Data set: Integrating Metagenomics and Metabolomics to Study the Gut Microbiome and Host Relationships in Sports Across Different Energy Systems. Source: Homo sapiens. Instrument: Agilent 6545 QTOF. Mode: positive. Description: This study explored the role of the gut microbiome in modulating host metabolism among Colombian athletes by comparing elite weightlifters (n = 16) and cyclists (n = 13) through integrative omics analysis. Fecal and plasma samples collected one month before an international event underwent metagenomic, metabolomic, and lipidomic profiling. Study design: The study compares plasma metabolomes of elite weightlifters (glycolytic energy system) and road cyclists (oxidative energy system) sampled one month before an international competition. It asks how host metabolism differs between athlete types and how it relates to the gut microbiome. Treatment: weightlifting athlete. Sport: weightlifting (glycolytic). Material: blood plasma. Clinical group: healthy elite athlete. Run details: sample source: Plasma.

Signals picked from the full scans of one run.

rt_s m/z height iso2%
1186 168.925 1.5e3 -
1189 170.914 1.8e3 -
1199 57.935 1.3e3 -
1201 70.951 1.2e3 -
1202 100.953 2.1e3 -
1213 73.954 1.8e3 -
1213 83.930 1.4e3 -
1214 91.948 1.3e3 -
1216 100.956 2.2e3 -
1220 100.947 1.6e3 -
1221 102.091 1.2e3 -
1223 72.954 6.3e3 -
1226 73.938 2.4e3 -
1227 102.013 1.5e3 -
1231 58.998 1.2e3 -
1231 118.098 1.2e3 -
1232 91.955 2.0e3 -
1232 178.922 1.3e3 -
1237 72.946 5.7e3 -
1237 119.089 1.5e3 -
1239 107.950 1.8e3 -
1240 69.934 1.4e3 -
1241 195.122 1.3e3 -
1242 90.957 2.0e3 -
1245 102.013 1.6e3 -
1245 100.948 1.2e3 -
1250 318.791 1.2e3 -
1253 302.019 2.0e3 -
1254 943.988 1.3e3 -
1255 222.113 1.9e3 -
1255 167.917 1.3e3 -
1256 67.998 1.2e3 -
1260 72.984 1.2e3 -
1260 88.942 1.2e3 -
1261 165.055 1.3e3 -
1263 381.296 1.2e3 -
1264 79.007 1.3e3 -
1271 246.863 1.7e3 -
1271 243.005 1.3e3 -
1271 76.943 1.2e3 -
1277 102.947 1.7e3 -
1282 118.097 1.4e3 -
1288 67.935 1.2e3 -
1292 102.014 1.5e3 -
1295 97.953 1.8e3 -
1298 118.097 1.2e3 -
1299 77.039 1.4e3 -
1300 346.008 1.3e3 -
1303 72.946 3.7e3 -
1303 100.950 1.4e3 -
1307 102.013 1.3e3 -
